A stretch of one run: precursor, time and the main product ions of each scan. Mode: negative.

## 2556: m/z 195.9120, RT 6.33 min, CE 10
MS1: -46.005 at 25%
high (above 33% of base peak) at m/z 149.9051,149.9086,176.8941.

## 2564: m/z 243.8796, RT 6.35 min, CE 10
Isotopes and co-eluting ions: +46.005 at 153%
high (above 33% of base peak) at m/z 130.9667,157.8767,198.8847,226.8801.

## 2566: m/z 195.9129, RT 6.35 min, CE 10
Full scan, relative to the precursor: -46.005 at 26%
high (above 33% of base peak) at m/z 60.5005,149.9107.

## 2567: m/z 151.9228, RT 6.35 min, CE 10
high (above 33% of base peak) at m/z 61.2788.

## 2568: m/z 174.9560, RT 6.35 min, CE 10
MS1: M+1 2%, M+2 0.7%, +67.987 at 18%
high (above 33% of base peak) at m/z 86.9749,131.8814,146.9627,151.7054.

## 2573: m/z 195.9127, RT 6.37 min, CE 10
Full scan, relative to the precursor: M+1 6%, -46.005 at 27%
high (above 33% of base peak) at m/z 117.9309.

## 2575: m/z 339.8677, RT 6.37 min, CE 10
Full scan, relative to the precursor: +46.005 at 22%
high (above 33% of base peak) at m/z 138.9095,189.8701,227.8519,254.8411,256.9669,268.8295,286.8347.

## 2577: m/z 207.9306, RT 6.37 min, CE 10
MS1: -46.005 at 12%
high (above 33% of base peak) at m/z 101.9398,117.9368.

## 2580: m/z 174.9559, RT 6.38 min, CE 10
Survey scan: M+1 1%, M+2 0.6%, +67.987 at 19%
high (above 33% of base peak) at m/z 102.1152,130.9678,148.0281,174.9520.

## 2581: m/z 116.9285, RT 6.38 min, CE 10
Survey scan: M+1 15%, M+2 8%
high (above 33% of base peak) at m/z 99.9264.
mid (8-33%) at m/z 116.9265.

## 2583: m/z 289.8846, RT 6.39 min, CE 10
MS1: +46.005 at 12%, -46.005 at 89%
high (above 33% of base peak) at m/z 73.9467,201.8919,227.8888,243.9017.
mid (8-33%) at m/z 132.9001.

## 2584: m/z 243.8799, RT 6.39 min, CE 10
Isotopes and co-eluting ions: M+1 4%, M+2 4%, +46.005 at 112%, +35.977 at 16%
high (above 33% of base peak) at m/z 116.9276,130.9673,174.9630,181.9332,182.8524,200.8797.

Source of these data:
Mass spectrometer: Waters SYNAPT G2-S
